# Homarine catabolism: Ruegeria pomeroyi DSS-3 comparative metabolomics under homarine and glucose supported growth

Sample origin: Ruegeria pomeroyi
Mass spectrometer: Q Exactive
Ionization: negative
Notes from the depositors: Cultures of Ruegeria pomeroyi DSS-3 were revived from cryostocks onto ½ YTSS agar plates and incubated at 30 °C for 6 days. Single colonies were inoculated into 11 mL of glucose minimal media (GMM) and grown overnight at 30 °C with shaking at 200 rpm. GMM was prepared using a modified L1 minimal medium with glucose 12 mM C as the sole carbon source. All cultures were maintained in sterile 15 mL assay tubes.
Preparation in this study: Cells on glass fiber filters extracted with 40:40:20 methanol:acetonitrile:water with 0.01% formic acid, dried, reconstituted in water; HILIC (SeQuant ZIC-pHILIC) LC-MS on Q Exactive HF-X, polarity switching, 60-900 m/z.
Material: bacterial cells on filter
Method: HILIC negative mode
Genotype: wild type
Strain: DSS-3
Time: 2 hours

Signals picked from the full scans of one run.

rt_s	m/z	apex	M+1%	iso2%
455	195.905	5.1e4	-	-
455	133.040	4.2e4	-	-
457	96.976	2.5e5	-	-
457	165.018	1.0e5	-	-
457	164.034	8.6e4	-	-
457	155.946	1.0e5	-	-
457	61.017	7.7e4	-	-
457	178.996	3.6e4	-	-
459	122.035	1.3e5	-	-
459	135.067	9.5e4	-	-
459	61.017	8.8e4	-	-
459	90.009	6.5e4	-	-
459	72.992	5.6e4	-	-
459	162.078	4.1e4	-	-
459	183.067	3.9e4	-	-
461	126.904	3.5e4	-	-
463	155.009	3.7e4	-	-
464	131.083	1.4e5	-	-
464	84.989	6.6e4	-	-
464	160.061	4.6e4	-	-
464	100.003	3.5e4	-	-
465	140.985	1.5e5	-	-
465	437.135	1.0e5	-	-
465	159.029	9.1e4	-	-
465	325.028	4.9e4	-	-
466	218.963	9.3e4	-	-
467	151.062	2.4e5	-	-
467	235.953	1.5e5	-	-
467	150.016	3.5e4	-	-
467	240.945	3.3e4	-	-
468	122.084	4.7e4	-	-
468	292.104	4.0e4	-	-
469	184.085	5.6e4	-	-
469	140.034	3.8e4	-	-
470	112.014	5.6e4	-	-
470	133.059	5.1e4	-	-
470	311.902	4.3e4	-	-
470	120.019	3.7e4	-	-
470	63.991	3.5e4	-	-
470	338.197	3.5e4	-	-
471	302.001	1.0e5	-	-
471	129.038	8.1e4	-	-
471	123.901	6.9e4	-	-
471	234.921	4.8e4	-	-
471	378.941	3.4e4	-	-
471	258.081	3.4e4	-	-
472	79.956	4.4e4	-	-
472	126.030	4.1e4	-	-
472	183.067	3.8e4	-	-
472	131.035	1.9e5	-	-
472	118.040	1.7e5	-	-
472	133.051	1.6e5	-	-
472	171.067	1.5e5	-	-
472	144.056	8.9e4	-	-
472	90.008	5.7e4	-	-
472	300.963	5.3e4	-	-
472	146.035	5.3e4	-	-
472	162.078	5.1e4	-	-
472	158.072	4.1e4	-	-
472	210.078	3.9e4	-	-
472	203.093	3.8e4	-	-
472	98.035	3.7e4	-	-
472	204.089	3.5e4	-	-
473	61.016	4.8e4	-	-
474	121.051	2.3e5	-	-
474	122.035	1.7e5	-	-
474	175.062	1.2e5	-	-
474	135.067	1.2e5	-	-
474	108.019	8.5e4	-	-
474	190.073	7.7e4	-	-
474	187.062	6.8e4	-	-
474	119.024	6.3e4	-	-
474	174.077	5.2e4	-	-
474	88.987	4.3e4	-	-
474	108.038	4.3e4	-	-
474	191.057	4.1e4	-	-
474	87.019	3.9e4	-	-
474	150.030	3.7e4	-	-
474	178.061	3.7e4	-	-
474	158.046	3.6e4	-	-
475	159.067	1.4e5	-	-
475	157.051	1.3e5	-	-
475	66.008	1.1e5	-	-
475	135.055	5.0e4	-	-
475	140.046	4.2e4	-	-
475	136.936	3.9e4	-	-
475	164.082	3.8e4	-	-
476	111.019	7.8e4	-	-
476	96.968	3.9e4	-	-
477	128.993	6.2e4	-	-
477	370.869	3.9e4	-	-
478	174.954	1.9e5	-	-
478	206.101	8.9e4	-	-
478	136.039	5.3e4	-	-
478	137.986	4.7e4	-	-
479	310.902	2.1e5	-	-
479	138.019	1.8e5	-	-
479	292.891	1.3e5	-	-
479	313.931	1.0e5	-	-
479	124.990	8.7e4	-	-
479	203.082	6.0e4	-	-
479	146.045	5.5e4	-	-
479	95.983	5.5e4	-	-
479	123.019	5.3e4	-	-
480	102.055	1.3e5	-	-
480	94.029	1.2e5	-	-
480	170.996	9.1e4	-	-
480	188.092	7.8e4	-	-
480	115.039	5.1e4	-	-
480	293.891	3.9e4	-	-
480	195.905	3.7e4	-	-
481	134.972	5.0e4	-	-
482	194.939	1.7e5	-	-
482	156.943	8.2e4	-	-
483	71.013	4.1e4	-	-
483	157.011	3.6e4	-	-
484	191.093	4.9e4	-	-
485	168.049	7.9e4	-	-
485	61.014	6.5e4	-	-
485	133.040	5.5e4	-	-
485	117.091	5.0e4	-	-
486	120.019	3.7e4	-	-
487	133.051	2.1e5	-	-
487	96.055	1.2e5	-	-
487	67.029	7.9e4	-	-
487	161.046	7.4e4	-	-
487	216.089	6.7e4	-	-
487	202.073	6.6e4	-	-
487	116.024	5.6e4	-	-
487	135.067	5.4e4	-	-
487	146.035	5.3e4	-	-
487	127.050	5.1e4	-	-
487	161.082	5.1e4	-	-
487	98.035	5.0e4	-	-
487	116.034	4.0e4	-	-
487	151.061	3.9e4	-	-
488	167.851	7.4e4	-	-
488	334.125	5.2e4	-	-
488	274.866	4.3e4	-	-
489	90.009	8.6e4	-	-
489	61.016	8.3e4	-	-
489	200.094	7.5e4	-	-
489	225.089	6.0e4	-	-
490	410.836	1.2e5	-	-
490	331.861	8.6e4	-	-
491	408.839	9.0e4	-	-
491	333.859	7.3e4	-	-
491	156.996	3.8e4	-	-
491	334.856	6.6e4	-	-
492	149.046	8.4e4	-	-
492	63.999	6.6e4	-	-
492	210.078	6.2e4	-	-
492	372.118	5.2e4	-	-
492	336.327	4.6e4	-	-
492	311.169	3.5e4	-	-
493	290.007	6.3e4	-	-
494	61.017	1.6e5	-	-
494	299.685	1.1e5	-	-
494	307.677	7.0e4	-	-
496	61.115	1.8e5	-	-
496	293.114	5.7e4	-	-
497	226.857	6.7e4	-	-
497	414.052	6.0e4	-	-
497	460.781	4.9e4	-	-
497	107.037	4.7e4	-	-
498	61.001	2.6e5	-	-
498	253.883	2.6e5	-	-
498	176.904	1.4e5	-	-
498	158.844	8.6e4	-	-
498	80.011	7.5e4	-	-
498	61.026	5.7e4	-	-
498	356.858	5.6e4	-	-
498	123.885	3.7e4	-	-
499	216.898	1.8e5	-	-
499	360.871	1.4e5	-	-
499	354.877	1.3e5	-	-
499	146.071	9.8e4	-	-
499	162.066	9.7e4	-	-
499	173.082	8.6e4	-	-
499	198.078	8.4e4	-	-
499	185.082	6.0e4	-	-
499	146.035	4.8e4	-	-
499	154.952	4.3e4	-	-
499	164.046	4.2e4	-	-
500	92.024	3.4e5	-	-
500	136.051	2.7e5	-	-
500	130.040	2.6e5	-	-
500	107.043	2.0e5	-	-
500	131.035	1.9e5	-	-
500	171.067	1.9e5	-	-
500	123.055	1.8e5	-	-
500	111.055	1.6e5	-	-
500	138.066	1.5e5	-	-
500	222.764	1.3e5	-	-
500	108.019	1.2e5	-	-
500	97.039	1.2e5	-	-
500	121.040	8.2e4	-	-
500	72.992	5.2e4	-	-
500	135.055	5.0e4	-	-
500	358.856	4.7e4	-	-
501	65.997	2.7e5	-	-
501	305.679	2.5e5	-	-
501	180.841	2.5e5	-	-
501	86.023	2.3e5	-	-
501	224.762	1.2e5	-	-
501	74.024	9.3e4	-	-
501	306.678	7.3e4	-	-
501	113.034	7.1e4	-	-
501	264.737	7.1e4	-	-
501	133.040	4.8e4	-	-
502	180.826	2.8e5	-	-
502	220.894	1.9e5	-	-
502	61.036	1.5e5	-	-
502	160.842	1.5e5	-	-
502	376.866	1.4e5	-	-
502	162.840	8.1e4	-	-
502	190.073	6.0e4	-	-
502	61.009	4.8e4	-	-
502	123.930	4.0e4	-	-
503	178.843	2.8e5	-	-
503	66.009	2.3e5	-	-
503	110.035	2.2e5	-	-
503	134.035	2.2e5	-	-
503	186.078	1.7e5	-	-
503	95.024	1.4e5	-	-
503	374.869	1.1e5	-	-
503	152.046	9.3e4	-	-
503	69.008	8.2e4	-	-
503	123.019	7.5e4	-	-
503	220.766	7.1e4	-	-
503	169.097	6.2e4	-	-
503	140.046	6.0e4	-	-
504	184.822	2.8e5	-	-
504	174.906	1.5e5	-	-
504	159.067	1.3e5	-	-
504	256.879	1.3e5	-	-
504	302.682	9.2e4	-	-
504	290.007	8.4e4	-	-
504	117.091	5.7e4	-	-
505	356.875	3.4e5	-	-
505	255.881	2.1e5	-	-
505	304.680	1.3e5	-	-
505	138.019	6.7e4	-	-
505	100.039	6.2e4	-	-
506	242.103	4.7e4	-	-
507	61.998	9.1e4	-	-
508	214.082	1.6e5	-	-
508	125.034	1.1e5	-	-
508	173.046	6.0e4	-	-
509	334.856	5.0e4	-	-
509	72.008	4.6e4	-	-
509	108.995	4.3e4	-	-
509	374.116	3.7e4	-	-
510	408.839	1.3e5	-	-
510	410.836	1.0e5	-	-
510	169.849	7.3e4	-	-
510	314.849	5.0e4	-	-
510	146.024	4.0e4	-	-
511	239.140	5.8e4	-	-
511	192.102	4.3e4	-	-
512	76.987	1.3e5	-	-
512	127.050	6.0e4	-	-
512	61.018	5.2e4	-	-
512	179.057	3.4e4	-	-
513	68.013	3.4e5	-	-
513	136.051	2.4e5	-	-
513	150.066	2.1e5	-	-
513	65.997	1.9e5	-	-
513	122.035	1.7e5	-	-
513	124.050	1.6e5	-	-
513	138.066	1.4e5	-	-
513	175.062	1.3e5	-	-
513	134.071	1.1e5	-	-
513	67.029	1.1e5	-	-
513	69.008	1.1e5	-	-
513	137.035	9.3e4	-	-
513	172.062	8.5e4	-	-
513	161.082	7.2e4	-	-
513	202.073	6.9e4	-	-
513	160.051	6.6e4	-	-
513	151.025	5.8e4	-	-
513	135.030	5.2e4	-	-
513	221.154	4.8e4	-	-
513	256.086	4.7e4	-	-
513	164.082	4.5e4	-	-
514	325.184	3.7e4	-	-
515	98.948	3.4e5	-	-
515	90.970	7.7e4	-	-
515	162.078	5.4e4	-	-
515	94.029	5.3e4	-	-
515	200.094	5.3e4	-	-
515	135.066	5.2e4	-	-
515	138.030	5.0e4	-	-
515	234.932	4.5e4	-	-
515	160.062	4.2e4	-	-
515	174.078	3.8e4	-	-
517	121.051	2.7e5	-	-
517	105.045	2.6e5	-	-
517	130.040	2.4e5	-	-
517	61.001	2.1e5	-	-
517	118.040	2.0e5	-	-
517	147.067	1.5e5	-	-
517	177.077	1.0e5	-	-
517	144.056	1.0e5	-	-
517	189.077	9.1e4	-	-
517	216.089	7.4e4	-	-
517	119.024	5.8e4	-	-
517	89.013	5.7e4	-	-
517	183.067	5.4e4	-	-
517	210.078	5.1e4	-	-
517	225.089	4.9e4	-	-
518	116.927	2.1e5	-	-
518	235.953	1.0e5	-	-
518	218.963	4.5e4	-	-
519	310.902	2.4e5	18	-
519	194.939	1.7e5	-	-
519	171.138	5.8e4	-	-
519	293.891	4.3e4	-	-
519	100.945	1.0e5	-	-
519	233.924	9.6e4	-	-
519	122.966	5.0e4	-	-
519	332.884	4.3e4	-	-
519	164.034	3.6e4	-	-
519	162.959	3.6e4	-	-
520	194.905	1.5e5	-	-
520	155.946	1.2e5	-	-
520	61.016	1.1e5	-	-
520	170.996	5.6e4	-	-
521	173.957	3.3e5	19	-
521	174.954	2.2e5	-	-
521	100.984	1.2e5	-	-
521	370.869	5.1e4	-	-
521	226.857	3.9e4	-	-
522	128.009	2.7e5	-	-
522	292.891	1.6e5	-	-
522	77.968	1.1e5	-	-
522	156.943	7.1e4	-	-
522	334.126	5.9e4	-	-
522	215.014	3.9e4	-	-
523	175.021	1.3e5	-	-
523	154.042	6.6e4	-	-
523	146.035	4.9e4	-	-
523	134.972	4.6e4	-	-
523	61.026	4.1e4	-	-
523	125.899	3.6e4	-	-
524	122.035	1.5e5	-	-
524	116.070	1.2e5	-	-
524	234.921	7.5e4	-	-
524	313.931	7.3e4	-	-
524	82.048	4.9e4	-	-
524	184.062	4.5e4	-	-
524	283.637	4.0e4	-	-
524	348.986	3.9e4	-	-
524	336.327	3.4e4	-	-
525	136.012	1.4e5	-	-
525	96.984	1.2e5	-	-
526	124.121	1.5e5	-	-
526	84.989	3.4e4	-	-
527	78.966	9.3e4	-	-
527	150.041	8.4e4	-	-
527	123.901	8.3e4	-	-
527	61.027	4.0e4	-	-
528	91.029	3.0e5	-	-
528	366.886	6.4e4	-	-
528	87.019	4.7e4	-	-
528	210.998	4.3e4	-	-
528	108.038	3.8e4	-	-
529	120.019	3.5e4	-	-
530	268.901	7.4e4	-	-
531	364.889	1.4e5	-	-
531	440.166	7.0e4	-	-
531	72.992	5.4e4	-	-
531	230.916	3.7e4	-	-
532	287.911	1.1e5	31	56
532	290.906	4.5e4	-	-
534	293.114	2.4e5	17	-
534	115.006	4.5e4	-	-
535	61.026	3.7e4	-	-
536	61.017	9.9e4	-	-
536	91.021	9.3e4	-	-
536	168.835	9.2e4	-	-
537	214.082	9.8e4	-	-
537	119.060	3.6e4	-	-
538	170.832	9.9e4	-	-
539	328.168	1.2e5	-	-
539	146.035	5.7e4	-	-
539	138.030	5.3e4	-	-
539	190.073	5.1e4	-	-
539	133.059	5.0e4	-	-
539	157.011	4.1e4	-	-
539	132.019	3.7e4	-	-
539	210.078	3.5e4	-	-
540	211.931	1.7e5	-	-
540	212.928	1.1e5	-	-
540	238.127	3.8e4	-	-
541	61.017	7.4e4	-	-
542	242.103	7.3e4	-	-
542	157.907	5.5e4	-	-
543	173.828	5.9e4	-	-
543	330.166	3.6e4	-	-
